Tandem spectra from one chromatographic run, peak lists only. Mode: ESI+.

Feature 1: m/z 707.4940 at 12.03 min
237.1660:16
250.1893:16
373.8963:19
392.9260:16
475.3191:17
476.2981:16
665.4766:18
665.5741:18
673.9567:16
707.4942:100

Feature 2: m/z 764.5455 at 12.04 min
322.7155:4
380.2589:5
409.2878:5
409.7954:4
447.3022:8
496.3414:7
525.3727:6
744.8632:5
745.1978:8
764.5492:100

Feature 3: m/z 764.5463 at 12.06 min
409.2818:3
438.2977:3
447.3105:4
467.3188:3
496.3373:3
496.8548:3
621.4354:3
744.8560:4
745.5231:4
764.5465:100

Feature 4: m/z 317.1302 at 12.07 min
91.0584:13
107.0727:9
114.9684:9
150.9969:10
209.1149:8
233.8657:10
251.1644:11
253.8707:12
271.1560:12
317.1308:100

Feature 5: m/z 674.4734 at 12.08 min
89.0586:29
118.8763:27
139.0390:28
325.1875:30
407.2433:33
409.2739:44
439.3011:31
671.3959:27
671.7256:28
674.4771:100

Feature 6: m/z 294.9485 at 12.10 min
90.9767:15
115.9671:100
116.9722:18
117.9622:44
133.9779:19
134.9808:12
135.9744:13
158.9673:18
211.9503:12
247.9686:11

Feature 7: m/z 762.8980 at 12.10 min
186.1278:57
389.2634:82
409.2777:72
409.7816:70
438.3001:100
438.8003:60
467.3252:89
496.3413:62
505.3457:72
759.8734:72

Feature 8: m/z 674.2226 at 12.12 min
108.0937:12
237.8670:13
315.1963:12
371.2271:21
394.2581:14
467.3308:12
583.4128:17
620.9274:13
663.9784:12
674.2175:100

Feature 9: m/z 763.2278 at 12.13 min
244.1764:60
380.2518:58
389.2593:74
409.7743:56
438.3038:99
467.3222:71
496.3504:100
525.3651:62
554.3854:79
737.5245:64

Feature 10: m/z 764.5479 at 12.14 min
186.1284:2
371.2562:3
409.2761:3
447.3020:3
467.3213:4
467.8185:3
496.3453:4
525.3691:3
737.5227:2
764.5479:100

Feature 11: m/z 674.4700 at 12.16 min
166.1326:11
327.2331:18
417.2750:13
417.7769:10
438.8036:15
467.3197:13
519.8679:13
541.8737:12
670.9643:10
674.4715:100

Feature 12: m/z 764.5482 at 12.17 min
157.1064:2
389.2622:2
409.2851:2
438.3042:2
438.7996:3
467.3215:4
496.3420:2
505.3476:2
737.5248:2
764.5473:100

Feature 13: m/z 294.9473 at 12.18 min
90.9957:14
115.9674:100
117.9635:71
119.9575:21
123.1250:15
133.9832:12
135.9729:28
149.0997:11
158.9697:14
229.9624:18

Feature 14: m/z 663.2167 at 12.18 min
90.9786:21
158.9640:22
184.9801:19
315.2021:17
463.3223:18
504.3430:24
612.4354:24
635.4411:17
660.2177:18
663.2217:100

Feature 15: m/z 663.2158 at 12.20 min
121.0713:21
158.9812:23
255.0705:25
303.1886:20
343.2192:22
467.8198:24
469.3117:20
569.9125:22
628.6545:22
663.2132:100

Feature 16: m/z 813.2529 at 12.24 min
424.2850:22
731.8674:17
764.2179:38
764.5459:60
764.6571:25
764.8931:66
765.2107:17
765.5514:32
766.2231:24
813.2435:100

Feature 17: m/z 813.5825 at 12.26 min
220.1775:14
740.3718:16
764.2089:47
764.5434:62
764.8896:72
765.2141:25
765.5394:36
765.6174:23
794.4769:15
813.5810:100

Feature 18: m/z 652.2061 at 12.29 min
313.1548:11
395.2607:21
416.2868:12
421.2622:12
452.2972:11
468.8286:11
497.3314:11
616.4564:11
648.6935:10
652.2052:100

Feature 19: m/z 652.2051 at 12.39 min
186.1226:8
313.2057:8
315.1959:11
351.2418:10
377.9298:8
382.2629:8
489.8314:9
511.8448:13
517.1509:9
652.2044:100

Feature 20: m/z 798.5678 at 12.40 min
237.1647:10
351.7449:10
373.2388:20
460.8004:10
505.3428:16
525.3612:17
752.9331:14
758.7757:10
796.5651:11
798.5665:100

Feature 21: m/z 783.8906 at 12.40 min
343.2292:8
409.2706:14
496.8458:10
525.8652:8
583.4125:8
583.9196:10
737.5361:14
744.5451:8
764.5609:8
783.8929:100

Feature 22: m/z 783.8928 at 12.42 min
389.2584:6
437.3001:7
448.3161:5
525.3682:5
564.4084:6
679.5474:5
764.5371:8
764.8870:10
780.4884:6
783.8909:100

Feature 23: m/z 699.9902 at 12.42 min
159.9742:26
163.0014:42
243.1537:29
330.2611:29
427.1537:27
461.3069:26
518.3634:27
663.2065:31
664.6377:30
699.9910:100

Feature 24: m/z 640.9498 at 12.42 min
327.2435:35
350.2181:35
355.0674:35
357.2247:39
389.2612:48
529.2169:37
554.8831:39
574.9042:40
609.7711:46
640.9456:100

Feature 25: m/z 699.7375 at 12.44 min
182.0366:13
345.0810:13
407.2668:11
412.2809:11
460.8053:11
466.8291:12
629.4561:14
642.4628:12
663.9517:12
699.7407:100

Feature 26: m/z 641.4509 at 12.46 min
215.0333:16
359.2116:15
373.2495:16
416.2624:16
424.2746:17
438.2904:17
467.8176:15
605.5131:15
639.4122:14
641.4558:100

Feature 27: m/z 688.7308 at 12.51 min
90.9766:32
377.9276:25
417.7642:23
519.3290:34
540.3535:23
563.3759:28
633.9324:28
674.3801:29
687.1445:40
688.7280:100

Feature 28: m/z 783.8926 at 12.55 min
117.0937:4
157.1099:3
186.1314:3
351.2364:3
409.2752:3
438.2935:5
496.3507:3
516.3629:3
554.3837:3
783.8917:100

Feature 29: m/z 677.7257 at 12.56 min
151.0939:16
272.8435:13
373.2431:16
380.2491:15
438.8010:20
482.8377:21
540.3936:13
612.4350:16
674.2131:17
677.7220:100

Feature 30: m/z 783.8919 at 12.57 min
117.0921:3
233.1830:3
380.2599:6
438.2957:6
447.3020:3
467.8201:3
496.3371:4
612.9269:4
679.4842:6
783.8917:100

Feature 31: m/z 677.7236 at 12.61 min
180.1127:9
373.2519:13
449.9565:9
468.3193:11
496.3283:12
526.3508:15
554.8927:9
560.7078:10
641.2144:9
677.7205:100

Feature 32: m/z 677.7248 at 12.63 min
347.2145:14
373.2433:13
391.2428:11
416.2876:11
432.2840:14
469.9691:11
548.3742:15
641.4519:13
674.2349:11
677.7207:100

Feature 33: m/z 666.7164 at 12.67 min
90.0647:17
111.0457:16
117.0965:16
158.9694:24
362.9352:22
453.3239:18
582.9117:16
594.1768:16
598.9255:16
666.7147:100

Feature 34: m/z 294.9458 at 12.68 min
90.9781:15
92.9110:14
115.9663:100
117.9612:90
119.9576:18
122.1009:12
128.1489:16
133.9789:23
158.9689:59
271.9933:12

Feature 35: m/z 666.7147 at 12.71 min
86.1057:23
165.1058:24
344.2306:24
362.9422:26
419.2607:23
446.3050:25
454.9711:24
555.3948:24
648.1539:24
666.7128:100

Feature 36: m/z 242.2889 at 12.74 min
74.9411:11
100.1133:11
114.9633:13
142.1617:100
143.1624:17
156.1817:11
185.2170:15
186.2245:34
216.0710:10
242.2884:58

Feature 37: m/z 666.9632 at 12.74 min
158.9720:24
377.2520:18
395.1852:21
439.7849:24
503.6704:18
533.3770:23
626.6772:20
649.4263:20
663.2717:22
666.9604:100

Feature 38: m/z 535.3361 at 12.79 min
162.9998:11
167.9945:11
183.0694:11
198.9919:11
241.0463:11
255.0663:12
283.9879:11
409.1927:11
413.1391:11
535.3351:100

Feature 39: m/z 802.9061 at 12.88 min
244.1706:20
273.1856:16
313.2063:20
367.1696:17
371.2531:16
496.8510:26
641.9738:17
679.4670:18
710.7184:17
802.9073:100

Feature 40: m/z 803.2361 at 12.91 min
117.1018:10
157.1023:11
302.2073:10
331.2246:10
447.3031:11
524.3432:10
738.5163:11
783.5585:12
795.5869:15
803.2366:100

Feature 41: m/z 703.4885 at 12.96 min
175.0024:33
226.9495:33
361.1109:39
407.2643:35
586.0811:34
642.4516:43
666.7116:38
687.9494:39
701.6837:34
703.4853:100

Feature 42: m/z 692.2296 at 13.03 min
230.1559:18
346.8088:20
371.9073:36
424.2838:17
458.3215:19
532.0363:18
633.4527:22
641.4449:28
678.2012:18
692.2304:100

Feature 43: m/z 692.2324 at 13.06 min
263.1638:15
375.2595:15
416.9407:18
487.3848:16
506.6696:16
511.3364:18
547.4011:19
611.4172:15
627.4924:15
692.2335:100

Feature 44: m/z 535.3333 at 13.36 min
111.0450:13
199.0556:12
243.0897:14
276.9257:13
301.2218:18
302.2228:16
360.0717:12
409.1750:15
491.0779:12
535.3354:100

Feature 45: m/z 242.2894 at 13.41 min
100.1138:26
130.1562:11
133.0830:11
133.9795:18
140.9876:11
142.1610:100
184.2101:17
185.2132:10
186.2239:17
242.2892:49

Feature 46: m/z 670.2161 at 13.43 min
260.0796:18
342.2140:18
388.7637:18
409.2669:20
459.2187:19
545.8846:20
667.1194:18
667.4184:100
668.4080:20
670.2101:93

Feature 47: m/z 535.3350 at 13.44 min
90.9776:12
103.0170:13
130.8971:12
146.0048:13
163.0060:13
213.0127:11
233.0809:11
331.2305:12
399.1901:11
535.3354:100

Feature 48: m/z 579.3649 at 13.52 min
107.9977:10
109.0684:10
231.2557:10
278.1987:10
327.2387:19
328.2395:10
343.2280:12
373.2381:19
475.2620:10
579.3664:100

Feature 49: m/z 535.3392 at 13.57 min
135.0104:11
163.0031:14
204.0894:10
228.9826:11
255.0650:15
301.2191:12
375.1676:10
486.2475:10
489.2990:11
535.3400:100

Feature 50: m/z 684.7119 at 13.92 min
189.0462:30
251.0043:30
279.0168:28
342.7284:29
343.2178:31
446.2859:28
467.3118:46
476.4016:34
648.4337:30
684.7087:100

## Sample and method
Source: Mus musculus
Acquired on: maXis
Time: day of treatment: d3
Treatment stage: Treatment
Method: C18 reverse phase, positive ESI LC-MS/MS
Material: feces
Treatment: 2FL in drinking water
